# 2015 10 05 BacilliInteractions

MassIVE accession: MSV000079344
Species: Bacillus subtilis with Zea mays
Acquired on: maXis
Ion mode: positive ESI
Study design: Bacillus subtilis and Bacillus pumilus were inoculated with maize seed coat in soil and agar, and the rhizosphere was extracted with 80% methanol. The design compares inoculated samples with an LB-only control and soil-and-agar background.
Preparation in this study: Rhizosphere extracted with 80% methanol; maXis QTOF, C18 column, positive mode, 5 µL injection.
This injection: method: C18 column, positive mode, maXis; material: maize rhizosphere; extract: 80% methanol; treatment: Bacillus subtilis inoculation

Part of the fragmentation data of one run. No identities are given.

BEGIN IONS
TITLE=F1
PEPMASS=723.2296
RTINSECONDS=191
167.0369 51
227.0508 102
271.0416 438
287.1063 53
329.1226 64
333.7085 44
373.1089 999
373.2523 41
374.1129 209
375.1127 75
END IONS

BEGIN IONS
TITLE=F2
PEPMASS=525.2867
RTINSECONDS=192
138.0617 12
231.0535 13
250.0113 11
252.0166 10
281.1240 14
292.0477 11
303.1287 12
320.0641 11
523.1100 17
525.2870 999
END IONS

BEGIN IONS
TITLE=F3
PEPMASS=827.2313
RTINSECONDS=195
158.0553 125
169.0461 111
185.0419 187
186.0502 249
231.0481 195
246.0378 203
379.0870 407
409.0973 999
410.1026 280
440.1145 324
END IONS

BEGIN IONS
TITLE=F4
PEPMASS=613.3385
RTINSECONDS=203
133.0893 69
152.0465 79
169.1353 63
197.0950 62
305.1501 79
359.0319 65
453.0058 100
475.1667 72
558.0154 94
613.3420 999
END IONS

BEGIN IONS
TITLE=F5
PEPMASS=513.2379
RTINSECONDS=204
101.0607 105
172.0947 330
173.1051 130
181.0845 119
186.1120 999
187.1153 198
188.1170 133
267.1530 173
268.1153 539
269.0742 103
END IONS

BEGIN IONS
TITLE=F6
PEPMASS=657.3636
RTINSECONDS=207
167.0661 102
209.0808 94
228.1793 94
273.0973 94
287.0798 114
288.0833 94
361.1483 92
414.1706 92
628.1931 108
657.3660 999
END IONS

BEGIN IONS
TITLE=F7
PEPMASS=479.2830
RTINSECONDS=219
101.0617 134
166.0877 151
172.0974 152
236.0577 163
245.0491 125
319.1377 125
350.1852 117
401.2445 117
477.2631 245
479.2802 999
END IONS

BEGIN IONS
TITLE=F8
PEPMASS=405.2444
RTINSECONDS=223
149.1358 65
157.0215 64
173.0815 73
193.1100 69
201.1292 68
203.0341 81
218.8996 76
291.0292 72
403.2301 345
405.2445 999
END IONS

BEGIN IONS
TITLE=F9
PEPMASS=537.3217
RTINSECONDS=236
172.0937 113
175.0425 139
183.0711 91
192.9967 86
327.1022 87
329.0219 90
390.0374 90
472.1659 90
500.5932 108
537.3218 999
END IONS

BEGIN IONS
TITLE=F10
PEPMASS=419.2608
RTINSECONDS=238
146.8092 80
189.0917 123
241.0506 109
298.0511 84
316.9450 86
341.0483 91
375.1669 90
417.1607 112
417.2451 158
419.2606 999
END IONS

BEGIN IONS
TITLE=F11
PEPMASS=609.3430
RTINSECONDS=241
172.0938 36
177.2060 31
254.0997 35
269.1590 33
339.1052 34
390.0256 40
455.7221 36
588.3842 31
607.2349 35
609.3445 999
END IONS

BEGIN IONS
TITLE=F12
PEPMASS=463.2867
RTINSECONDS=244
133.0686 140
136.0715 149
173.0935 245
197.1591 170
251.1429 147
269.1492 140
330.0501 144
392.1106 144
461.2712 230
463.2878 999
END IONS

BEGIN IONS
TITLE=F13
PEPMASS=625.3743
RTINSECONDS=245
393.9718 36
413.9741 25
455.9887 41
475.9904 31
477.9910 78
540.0061 126
541.0103 52
558.0154 49
622.0283 999
623.0305 392
END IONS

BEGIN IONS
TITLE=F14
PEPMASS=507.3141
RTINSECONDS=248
108.0879 88
135.0816 107
241.0753 88
250.1514 85
265.1473 116
403.7653 103
443.2247 86
469.9523 116
505.2962 112
507.3134 999
END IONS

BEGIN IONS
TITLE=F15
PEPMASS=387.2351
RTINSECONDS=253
181.0976 24
199.1526 29
265.0797 30
311.0546 27
326.0759 44
339.1967 35
341.2320 28
356.9853 29
385.1798 24
387.2349 999
END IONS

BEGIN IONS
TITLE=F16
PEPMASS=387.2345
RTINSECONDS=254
149.0557 58
149.1042 52
159.0936 54
179.0449 54
201.0580 72
233.0603 82
263.0682 67
265.0808 63
323.0858 53
387.2346 999
END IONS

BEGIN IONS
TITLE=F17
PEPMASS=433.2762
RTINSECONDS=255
95.0904 189
101.0317 182
105.0722 368
167.0962 184
185.0408 387
246.1302 189
273.1450 268
293.2146 196
414.1140 179
433.2805 999
END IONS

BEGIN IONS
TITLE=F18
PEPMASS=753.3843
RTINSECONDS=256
129.1079 155
203.0511 137
306.8542 133
311.0337 139
447.2943 131
461.1882 131
510.4633 137
585.1844 125
691.3816 141
753.3848 999
END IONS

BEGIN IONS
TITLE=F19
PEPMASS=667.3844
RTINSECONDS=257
166.0480 112
270.0209 49
283.1333 49
411.2182 51
455.9897 89
477.9861 58
622.0280 999
623.0315 177
624.0264 55
667.3846 418
END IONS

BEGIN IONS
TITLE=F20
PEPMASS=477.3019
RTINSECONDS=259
85.9309 114
95.0866 104
109.0299 132
123.0804 111
133.0022 116
159.1162 106
177.0500 107
434.2176 111
475.2025 163
477.3046 999
END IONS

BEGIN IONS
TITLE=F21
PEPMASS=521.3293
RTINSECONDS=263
87.0458 119
163.0399 99
193.0851 102
246.1272 100
261.1306 97
275.0492 102
355.1660 97
359.0659 96
362.0785 125
521.3280 999
END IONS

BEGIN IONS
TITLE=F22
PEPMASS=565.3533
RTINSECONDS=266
151.0845 77
261.0855 82
361.1520 81
392.2235 70
413.1717 74
419.0930 70
424.4787 95
432.5245 77
563.2849 140
565.3522 999
END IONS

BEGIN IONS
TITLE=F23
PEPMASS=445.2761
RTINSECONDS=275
99.0451 26
161.0965 19
172.0964 40
173.1014 19
278.1309 26
285.1139 18
341.2257 19
355.2184 18
443.2271 19
445.2770 999
END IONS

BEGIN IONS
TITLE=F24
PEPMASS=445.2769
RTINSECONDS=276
135.0807 17
188.0271 17
213.1082 24
247.1200 17
256.1204 19
319.1541 18
407.2485 20
427.1250 16
428.1282 18
445.2764 999
END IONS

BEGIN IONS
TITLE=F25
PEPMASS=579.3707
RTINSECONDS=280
177.1319 68
263.1649 97
281.1529 109
284.0975 69
313.1198 105
353.1117 83
377.1682 75
377.2107 82
563.3000 67
579.3707 999
END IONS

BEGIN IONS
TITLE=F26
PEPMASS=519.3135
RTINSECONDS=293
107.0522 35
114.0905 43
135.0114 39
147.1153 46
189.1192 62
199.1539 38
336.2775 39
447.2934 621
448.2957 154
519.3124 999
END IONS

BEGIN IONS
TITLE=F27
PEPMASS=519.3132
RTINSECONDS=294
121.0639 31
133.0880 36
233.1162 36
251.1767 33
273.1681 35
447.2930 605
448.2939 148
449.2031 32
449.2953 43
519.3126 999
END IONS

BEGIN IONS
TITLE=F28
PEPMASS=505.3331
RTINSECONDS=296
107.0892 38
109.1006 38
184.9429 38
219.1379 61
227.1505 37
231.1774 36
247.1857 36
405.1210 39
503.3179 825
505.3344 999
END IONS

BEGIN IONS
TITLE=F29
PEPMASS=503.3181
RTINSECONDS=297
142.1613 24
147.1164 24
157.1012 19
201.1602 21
225.1323 18
346.1637 16
400.9618 19
467.3354 17
484.2829 16
503.3181 999
END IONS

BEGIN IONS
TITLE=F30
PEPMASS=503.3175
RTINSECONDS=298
98.9779 24
121.1063 20
164.1088 21
270.1124 20
309.0033 20
441.2747 21
452.2021 20
460.1129 24
501.1985 38
503.3185 999
END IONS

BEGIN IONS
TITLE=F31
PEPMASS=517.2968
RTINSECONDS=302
163.0272 79
175.1477 84
214.1136 79
217.1276 71
226.1447 77
259.1361 74
445.2763 602
446.2777 81
447.2956 99
517.2980 999
END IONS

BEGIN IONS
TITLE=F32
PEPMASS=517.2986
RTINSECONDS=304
121.0989 136
159.1212 81
227.9212 89
340.8311 87
412.9215 92
445.2758 999
446.2770 142
447.2864 113
453.2902 89
517.2975 964
END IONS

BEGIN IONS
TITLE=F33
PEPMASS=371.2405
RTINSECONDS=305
113.1030 109
124.0839 94
147.9534 147
212.9139 94
296.2144 97
313.9403 95
329.1930 266
330.1872 130
359.2468 95
371.2401 999
END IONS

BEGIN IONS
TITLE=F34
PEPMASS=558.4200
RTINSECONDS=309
99.0805 241
115.0763 205
117.0910 999
145.0284 211
169.0514 161
175.1323 447
177.0548 833
178.0578 150
233.1762 395
309.2292 134
END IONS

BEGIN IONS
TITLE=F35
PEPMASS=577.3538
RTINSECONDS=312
135.0807 36
254.0977 26
297.0808 25
325.0990 22
401.9221 21
447.2844 25
505.3344 391
506.3392 143
507.3366 25
577.3541 999
END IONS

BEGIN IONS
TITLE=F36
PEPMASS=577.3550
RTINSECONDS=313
209.1131 20
273.1664 19
443.2641 20
444.2217 17
477.1950 21
505.3333 500
506.3388 76
507.3265 21
537.1025 17
577.3555 999
END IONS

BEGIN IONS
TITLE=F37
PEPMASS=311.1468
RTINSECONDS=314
110.1204 116
166.1005 112
170.0737 107
189.1164 112
202.0396 116
206.0767 103
211.1450 110
241.0908 121
289.0518 105
311.1471 999
END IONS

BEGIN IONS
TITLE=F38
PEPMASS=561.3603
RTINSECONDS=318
183.0014 18
273.1863 19
286.9871 21
370.2468 18
375.1982 20
437.1353 18
449.2478 18
450.5467 21
452.2363 18
561.3596 999
END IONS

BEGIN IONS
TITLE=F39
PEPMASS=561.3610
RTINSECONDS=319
87.0477 19
165.1335 18
167.0758 20
235.1850 17
298.8965 19
326.6999 25
352.2347 24
452.1498 19
459.1584 20
561.3599 999
END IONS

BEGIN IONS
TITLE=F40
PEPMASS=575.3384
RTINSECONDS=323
147.0504 47
243.9581 47
382.2166 47
388.9431 45
392.8661 60
401.0219 56
503.3163 563
504.3158 135
505.3401 60
575.3414 999
END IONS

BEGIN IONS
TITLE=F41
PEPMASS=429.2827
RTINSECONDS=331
96.0467 48
110.9754 56
149.0945 48
163.0424 59
243.0396 54
341.2174 48
345.2064 50
387.2341 133
389.2369 55
429.2812 999
END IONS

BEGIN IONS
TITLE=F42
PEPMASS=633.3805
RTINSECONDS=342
131.0853 70
184.1055 63
302.0978 60
329.1380 68
561.3604 377
562.3676 115
562.7248 62
563.3702 86
630.3548 59
633.3785 999
END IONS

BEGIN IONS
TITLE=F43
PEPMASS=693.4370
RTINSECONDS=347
169.0965 24
319.2109 26
339.1565 20
476.8040 22
602.0235 35
621.4203 84
622.4231 42
623.4291 28
691.3926 23
693.4380 999
END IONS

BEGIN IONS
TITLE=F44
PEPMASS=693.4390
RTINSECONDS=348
117.0893 12
131.0704 17
219.0907 12
505.3506 17
602.0250 15
617.3867 15
621.4160 151
622.4236 43
623.4197 13
693.4372 999
END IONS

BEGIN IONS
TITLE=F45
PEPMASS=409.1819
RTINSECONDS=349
54.9007 70
97.0273 69
123.0425 125
133.9691 77
205.1234 143
206.1254 180
210.0879 80
228.0712 74
265.1447 67
409.1841 999
END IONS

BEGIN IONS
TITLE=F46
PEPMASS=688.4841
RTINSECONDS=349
103.0744 147
117.0889 100
131.0718 999
132.0754 112
189.1168 119
247.1496 154
367.2150 99
621.4138 114
639.1958 106
688.4750 136
END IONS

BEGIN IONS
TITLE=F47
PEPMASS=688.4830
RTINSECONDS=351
117.0592 137
118.0941 142
131.0726 999
132.0751 302
165.1410 140
188.1279 158
189.1079 144
190.1266 129
358.1509 150
622.0266 164
END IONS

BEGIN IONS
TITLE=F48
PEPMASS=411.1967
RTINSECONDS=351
84.9608 59
132.9700 61
141.0581 56
166.0775 74
201.1349 62
210.1091 76
247.1169 57
249.0647 57
409.1813 338
411.1989 999
END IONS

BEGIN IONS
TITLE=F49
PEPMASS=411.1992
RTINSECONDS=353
101.0617 52
110.0328 115
119.0844 82
124.0551 50
133.1041 57
165.0465 52
210.0860 68
287.1519 57
409.1794 163
411.1993 999
END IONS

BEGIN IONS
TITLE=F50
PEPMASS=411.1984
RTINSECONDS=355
116.9281 50
119.0827 64
135.0784 57
173.0641 52
213.1663 61
283.1300 49
324.2034 73
330.0828 51
409.1812 145
411.1964 999
END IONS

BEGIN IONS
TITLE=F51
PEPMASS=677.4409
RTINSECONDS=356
81.0714 36
89.0588 36
109.0997 40
163.1440 49
205.1559 48
229.0752 38
243.2132 47
261.2255 50
572.7201 40
677.4421 999
END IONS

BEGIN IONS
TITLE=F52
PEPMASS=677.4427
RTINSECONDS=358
87.0464 35
95.0857 34
103.0784 38
124.1016 44
127.0424 39
166.0877 34
272.9430 33
493.0730 34
565.0333 32
677.4440 999
END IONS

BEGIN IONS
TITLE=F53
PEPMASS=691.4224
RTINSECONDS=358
156.0961 51
186.0937 51
261.0696 48
298.8000 49
404.0412 50
438.0416 48
619.4002 145
620.4041 135
688.9252 52
691.4207 999
END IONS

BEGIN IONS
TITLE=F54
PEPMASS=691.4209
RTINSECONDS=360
193.1073 49
316.9134 45
518.0287 54
537.2546 59
602.0233 50
619.4029 94
620.4092 131
639.9706 48
689.4189 54
691.4214 999
END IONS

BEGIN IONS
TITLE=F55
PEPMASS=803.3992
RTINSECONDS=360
172.0948 93
282.9427 83
290.9581 84
315.2380 75
357.1546 78
367.1848 100
532.8719 78
597.1131 116
751.3935 89
803.4009 999
END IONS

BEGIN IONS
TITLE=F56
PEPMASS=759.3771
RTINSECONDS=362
103.0421 70
103.0744 64
131.0717 61
133.0847 63
136.0741 70
226.1227 92
506.1917 60
644.0090 145
695.4272 59
759.3757 999
END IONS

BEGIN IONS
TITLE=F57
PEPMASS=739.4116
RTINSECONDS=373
102.0534 135
115.0885 206
136.0758 103
172.0965 99
226.1200 123
398.2907 112
735.4866 109
736.4880 310
737.3710 101
737.5018 999
END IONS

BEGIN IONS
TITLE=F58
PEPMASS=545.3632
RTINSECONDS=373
111.0905 23
146.9821 31
177.1213 25
221.0549 28
337.2737 25
355.1881 23
454.5088 25
483.2570 32
503.3176 53
545.3653 999
END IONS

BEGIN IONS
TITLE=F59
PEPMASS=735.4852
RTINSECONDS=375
144.0783 30
172.1011 35
173.1015 32
205.1218 25
268.1295 29
633.3489 34
692.8972 33
693.3212 31
697.4158 26
735.4860 999
END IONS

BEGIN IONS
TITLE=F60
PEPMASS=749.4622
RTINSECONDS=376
102.0515 73
131.0686 94
136.0731 79
316.1405 55
361.1768 52
516.1527 55
677.4426 195
678.4534 127
746.4860 53
749.4637 999
END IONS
